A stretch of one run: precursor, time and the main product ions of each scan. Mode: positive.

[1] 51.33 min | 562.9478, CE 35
(182.093,25)
(343.191,24)
(352.321,55)
(474.949,62)
(486.115,48)
(489.203,26)
(526.685,46)
(531.182,32)
(542.921,29)
(545.354,100)

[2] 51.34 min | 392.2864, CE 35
(148.961,98)
(149.994,36)
(167.105,40)
(201.048,24)
(260.786,46)
(278.899,56)
(279.973,100)
(357.048,22)
(374.403,16)
(375.223,30)

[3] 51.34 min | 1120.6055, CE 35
(515.443,100)
(665.839,80)
(951.308,51)
(980.638,59)
(1101.828,91)

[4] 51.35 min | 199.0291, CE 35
(82.958,31)
(96.887,32)
(99.983,25)
(107.037,20)
(110.947,50)
(120.978,54)
(158.022,97)
(163.192,19)
(180.149,23)
(181.024,100)

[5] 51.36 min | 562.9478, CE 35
(316.876,100)
(444.251,43)
(454.017,42)
(500.875,44)
(503.488,27)
(516.849,98)
(519.661,29)
(527.234,61)
(538.869,28)
(545.270,46)

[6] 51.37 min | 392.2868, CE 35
(148.955,100)
(156.815,42)
(166.895,59)
(201.124,14)
(256.037,15)
(279.052,24)
(279.851,45)
(303.163,29)
(342.961,15)
(374.676,39)

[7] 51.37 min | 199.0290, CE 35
(81.064,15)
(83.883,27)
(96.972,28)
(108.140,16)
(135.114,22)
(153.105,40)
(156.979,16)
(157.866,100)
(163.103,43)
(181.120,95)

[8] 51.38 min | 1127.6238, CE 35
(989.266,2)
(1042.803,17)
(1055.276,100)

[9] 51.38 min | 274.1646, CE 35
(225.011,1)
(229.145,1)
(232.826,1)
(238.947,23)
(242.936,1)
(246.067,1)
(257.010,100)

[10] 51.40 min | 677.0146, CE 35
(214.928,37)
(461.087,53)
(527.738,32)
(573.008,70)
(623.259,67)
(630.318,33)
(635.953,38)
(640.061,100)
(647.295,34)
(659.219,63)

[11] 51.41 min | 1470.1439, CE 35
(643.533,26)
(699.774,60)
(734.237,100)
(1437.241,92)

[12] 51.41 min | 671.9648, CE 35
(520.008,39)
(534.865,25)
(592.033,29)
(626.351,41)
(645.132,23)
(650.420,100)
(653.925,82)
(657.251,19)

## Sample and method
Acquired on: LTQ-FT (Thermo Fisher Scientific)
This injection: blank injection
Data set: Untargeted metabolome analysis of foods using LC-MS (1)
